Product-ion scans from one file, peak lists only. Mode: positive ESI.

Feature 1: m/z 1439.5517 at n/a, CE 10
over 30%: 715.2753 1422.5193 1423.5228
up to 10%: 716.2808

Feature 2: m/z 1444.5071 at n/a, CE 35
over 30%: 933.3197 1298.4503
10 to 30%: 730.2394 1079.3744 1299.4519 1384.4907

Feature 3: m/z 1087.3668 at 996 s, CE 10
over 30%: 292.1025 454.1551
10 to 30%: 274.0920 616.2077
up to 10%: 293.1063 325.1128 343.1232 455.1585 583.1988 617.2120 634.2180 745.2500 778.2627 907.3039

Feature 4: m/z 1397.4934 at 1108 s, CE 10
over 30%: 366.1393
up to 10%: 204.0866 367.1425 528.1923 690.2448 708.2551 1032.3597 1055.3761 1073.3877 1397.4922

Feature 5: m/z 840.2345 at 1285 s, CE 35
over 30%: 336.0661 527.1574 592.1245 702.1809 703.1837
10 to 30%: 337.0691 593.1264 720.1884 780.2129
up to 10%: 429.0977 480.1062 654.1628 672.1694 704.1856 721.1902 781.2175

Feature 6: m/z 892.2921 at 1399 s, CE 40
over 30%: 892.2916
10 to 30%: 388.1222 527.1592 712.2280 730.2382 731.2419
up to 10%: 347.0952 365.1061 389.1257 528.1622 550.1752 568.1868 713.2318 772.2491 832.2704 833.2748 874.2792 875.2837

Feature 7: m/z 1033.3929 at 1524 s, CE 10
over 30%: 512.1972 658.2549
10 to 30%: 366.1393
up to 10%: 204.0867 350.1444 657.2354 674.2500 692.2609 820.3077 854.3134 1000.3709 1017.3965

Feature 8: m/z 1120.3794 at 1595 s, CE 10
over 30%: 436.1461 598.1976 616.2090 778.2598
10 to 30%: 150.0908 153.1952 197.0282 255.0021 564.9490 617.2139 854.5479

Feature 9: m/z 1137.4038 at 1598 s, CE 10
over 30%: 436.1451 616.2082 617.2132 778.2598
10 to 30%: 598.1990 779.2674
up to 10%: 940.3137

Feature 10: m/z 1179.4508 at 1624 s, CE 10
over 30%: 366.1393 512.1970 513.2005 1162.4244 1163.4279
10 to 30%: 367.1428
up to 10%: 514.2036 658.2555 1016.3638 1017.3718 1144.4158 1145.4189 1164.4335

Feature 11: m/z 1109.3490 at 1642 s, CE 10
over 30%: 1109.3524
10 to 30%: 818.2538 819.2547
up to 10%: 161.8062 373.4508 527.1581 605.5604 627.0683 632.7150 736.8308 820.2629 893.3908

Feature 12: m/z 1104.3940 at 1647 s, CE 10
over 30%: 274.0920 292.1026 454.1553 616.2070 634.2188 635.2224 636.2290
10 to 30%: 293.1061 325.1127 455.1584 617.2120 618.2133 637.2342
up to 10%: 456.1603 778.2604 779.2659 796.2717 798.2810

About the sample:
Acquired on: Fusion LUMOS
